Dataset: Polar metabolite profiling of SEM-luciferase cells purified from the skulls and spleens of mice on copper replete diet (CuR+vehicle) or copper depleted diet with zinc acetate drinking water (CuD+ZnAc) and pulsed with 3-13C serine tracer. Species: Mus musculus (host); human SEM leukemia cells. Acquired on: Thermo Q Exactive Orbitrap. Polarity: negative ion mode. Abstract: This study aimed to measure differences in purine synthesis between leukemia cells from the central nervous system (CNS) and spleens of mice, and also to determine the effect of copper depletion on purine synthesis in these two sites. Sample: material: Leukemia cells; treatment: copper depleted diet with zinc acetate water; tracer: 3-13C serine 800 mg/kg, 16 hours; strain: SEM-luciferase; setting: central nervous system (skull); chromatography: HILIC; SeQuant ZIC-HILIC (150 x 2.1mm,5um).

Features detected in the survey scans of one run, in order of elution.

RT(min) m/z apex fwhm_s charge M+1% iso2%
6.75 395.065 8.0e5 10 - - -
6.75 197.996 4.5e5 21 - - -
6.75 212.018 3.8e5 32 - - -
6.75 432.085 3.7e5 10 - - -
6.75 84.009 2.7e5 13 - - -
6.77 164.039 9.9e5 15 - - -
6.77 351.075 9.0e5 13 - - -
6.77 173.046 3.3e5 38 - - -
6.77 350.079 2.8e5 6 - - -
6.77 311.978 2.5e5 7 - - -
6.79 362.043 1.8e6 24 - - -
6.79 277.038 7.7e5 17 - - -
6.79 168.019 4.3e5 13 - - -
6.79 201.052 3.8e5 23 - - -
6.79 382.053 3.0e5 8 - - -
6.79 347.044 2.8e5 7 - - -
6.79 241.218 2.1e5 10 - - -
6.79 319.068 1.9e5 7 - - -
6.81 272.023 5.9e5 15 - - -
6.81 353.037 5.4e5 22 - - -
6.81 821.579 3.6e5 44 - - -
6.81 321.065 3.6e5 28 - - -
6.81 143.072 3.1e5 44 - - -
6.81 129.092 2.4e5 18 - - -
6.81 116.935 2.3e5 14 - - -
6.81 423.096 2.3e5 8 - - -
6.83 367.070 3.1e6 18 1 14 -
6.83 102.056 2.9e6 20 - - -
6.83 365.055 1.7e6 30 - - -
6.83 135.945 1.7e6 64 - - -
6.83 364.055 6.1e5 45 - - -
6.83 313.166 4.9e5 64 - - -
6.83 143.108 4.8e5 70 - - -
6.83 163.032 4.3e5 5 - - -
6.83 126.968 2.7e5 15 - - -
6.83 130.999 2.6e5 9 - - -
6.83 130.051 2.4e5 7 - - -
6.83 198.005 2.3e5 5 - - -
6.83 91.022 2.0e5 8 - - -
6.85 80.965 2.3e6 59 - - -
6.85 336.329 1.4e6 56 1 27 -
6.85 349.015 1.3e6 16 - - -
6.85 808.125 1.2e6 21 1 53 -
6.85 366.074 1.0e6 16 - - -
6.85 331.055 1.0e6 13 - - -
6.85 95.980 6.6e5 57 - - -
6.85 485.020 5.8e5 7 - - -
6.85 305.025 5.5e5 15 - - -
6.85 403.030 5.0e5 16 - - -
6.85 125.002 3.9e5 33 - - -
6.85 149.046 3.3e5 35 - - -
6.85 91.717 2.4e5 17 - - -
6.87 339.075 3.6e6 25 - - -
6.87 403.557 3.5e6 20 2 42 -
6.87 336.063 2.7e6 21 - - -
6.87 267.026 1.6e6 22 - - -
6.87 72.993 1.6e6 53 - - -
6.87 413.073 1.0e6 13 - - -
6.87 641.019 7.9e5 23 - - -
6.87 382.552 4.7e5 10 - - -
6.87 357.069 4.6e5 18 - - -
6.87 458.069 4.6e5 16 - - -
6.87 73.030 4.0e5 67 - - -
6.87 125.007 3.2e5 26 - - -
6.87 144.007 2.9e5 15 - - -
6.87 441.043 2.7e5 14 - - -
6.87 135.022 2.7e5 16 - - -
6.87 139.976 2.6e5 14 - - -
6.87 185.046 2.5e5 8 - - -
6.89 254.698 1.1e6 22 3 46 -
6.89 536.047 8.4e5 15 - - -
6.89 163.032 7.5e5 22 - - -
6.89 369.086 5.7e5 21 - - -
6.89 342.981 4.1e5 10 - - -
6.89 237.125 3.4e5 29 - - -
6.89 606.975 2.8e5 9 - - -
6.89 354.058 2.8e5 23 - - -
6.89 248.701 2.5e5 9 - - -
6.91 258.024 1.0e6 18 - - -
6.91 154.963 6.8e5 22 - - -
6.91 293.069 6.5e5 8 - - -
6.91 163.020 5.5e5 25 - - -
6.91 329.074 4.6e5 11 - - -
6.91 105.008 4.1e5 17 - - -
6.91 129.056 3.1e5 52 - - -
6.91 810.128 2.4e5 12 - - -
6.92 338.974 1.6e6 21 - - -
6.92 135.025 1.5e6 8 - - -
6.92 338.079 1.2e6 18 - - -
6.92 563.044 1.1e6 16 - - -
6.92 229.959 8.8e5 23 - - -
6.92 141.020 7.3e5 13 - - -
6.92 376.051 6.0e5 22 - - -
6.92 134.988 5.3e5 11 - - -
6.92 404.559 5.3e5 20 - - -
6.92 199.171 4.8e5 75 - - -
6.92 503.006 3.6e5 15 - - -
6.92 607.996 3.4e5 7 - - -
6.92 162.969 3.2e5 7 - - -
6.92 379.090 2.4e5 15 - - -
6.92 237.078 2.1e5 11 - - -
6.94 263.059 1.8e6 24 - - -
6.94 112.988 1.5e6 5 - - -
6.94 491.095 1.2e6 14 - - -
6.94 403.063 1.0e6 16 - - -
6.94 431.059 1.0e6 14 - - -
6.94 437.072 8.5e5 29 - - -
6.94 86.025 6.1e5 61 - - -
6.94 125.901 5.4e5 21 - - -
6.94 315.034 4.2e5 22 - - -
6.94 457.053 3.5e5 13 - - -
6.94 363.095 3.5e5 53 - - -
6.94 373.064 3.4e5 22 - - -
6.94 171.103 3.3e5 51 - - -
6.94 263.066 3.0e5 13 - - -
6.94 567.051 2.8e5 9 - - -
6.94 322.049 2.6e5 17 - - -
6.94 481.024 2.4e5 16 - - -
6.94 117.075 2.3e5 9 - - -
6.96 327.058 3.5e6 32 1 14 -
6.96 138.968 9.9e5 17 - - -
6.96 184.962 9.3e5 20 - - -
6.96 348.056 7.5e5 16 - - -
6.96 198.986 5.4e5 31 - - -
6.96 185.008 4.6e5 15 - - -
6.96 340.079 4.3e5 21 - - -
6.96 449.076 3.9e5 41 - - -
6.96 351.056 3.4e5 8 - - -
6.96 136.994 3.4e5 32 - - -
6.96 155.035 2.9e5 13 - - -
6.98 174.013 2.2e6 48 - - -
6.98 157.012 1.6e6 20 - - -
6.98 349.040 1.1e6 18 - - -
6.98 185.969 1.1e6 25 - - -
6.98 128.983 1.0e6 20 - - -
6.98 338.063 1.0e6 24 - - -
6.98 249.043 9.1e5 25 - - -
6.98 100.041 6.4e5 33 - - -
6.98 244.028 6.0e5 28 - - -
6.98 299.063 5.7e5 15 - - -
6.98 369.014 5.2e5 24 - - -
6.98 183.013 4.8e5 63 - - -
6.98 513.077 4.7e5 22 - - -
6.98 281.249 4.6e5 70 - - -
6.98 200.986 4.5e5 29 - - -
6.98 226.182 4.4e5 56 - - -
6.98 291.084 4.4e5 24 - - -
6.98 331.030 4.2e5 28 - - -
6.98 529.000 3.8e5 13 - - -
6.98 435.056 3.6e5 12 - - -
6.98 242.982 3.3e5 10 - - -
6.98 271.068 2.9e5 8 - - -
6.98 233.048 2.8e5 10 - - -
6.98 366.972 2.6e5 67 - - -
6.98 123.015 2.6e5 25 - - -
7.00 308.068 3.0e6 26 - - -
7.00 365.994 1.9e6 28 - - -
7.00 341.020 8.4e5 20 - - -
7.00 313.024 5.0e5 23 - - -
7.00 156.002 4.1e5 20 - - -
7.00 78.959 3.7e5 22 - - -
7.00 101.061 3.5e5 62 - - -
7.00 377.036 3.3e5 25 - - -
7.00 161.027 3.1e5 18 - - -
7.00 74.007 3.0e5 20 - - -
7.00 115.040 2.8e5 21 - - -
7.00 210.034 2.7e5 21 - - -
7.00 247.027 2.5e5 13 - - -
7.00 127.898 2.4e5 9 - - -
7.02 205.160 1.3e6 66 - - -
7.02 137.941 7.7e5 70 - - -
7.02 163.034 7.0e5 9 - - -
7.02 135.073 4.5e5 12 - - -
7.02 171.007 4.2e5 22 - - -
7.02 383.066 3.8e5 22 - - -
7.02 359.025 3.6e5 21 - - -
7.02 108.004 3.5e5 25 - - -
7.02 135.039 3.1e5 10 - - -
7.02 163.016 2.8e5 23 - - -
7.02 335.063 2.0e5 14 - - -
7.06 381.050 2.8e6 22 - - -
7.06 189.022 1.3e6 13 - - -
7.06 291.054 8.7e5 29 - - -
7.06 362.055 6.8e5 38 - - -
7.06 141.020 6.2e5 22 - - -
7.06 380.053 6.1e5 25 - - -
7.06 132.057 5.3e5 13 - - -
7.08 98.025 4.2e5 97 - - -
7.08 170.994 3.5e5 7 - - -
7.08 182.076 3.4e5 14 - - -
7.08 145.051 2.4e5 7 - - -
7.08 467.087 2.2e5 14 - - -
7.10 88.041 1.4e6 33 - - -
7.10 88.004 1.2e6 54 - - -
7.10 166.055 1.1e6 21 - - -
7.10 76.970 8.3e5 54 - - -
7.10 130.051 3.4e5 14 - - -
7.10 136.036 2.4e5 12 - - -
7.12 166.015 3.6e5 21 - - -
7.12 366.998 2.4e5 9 - - -
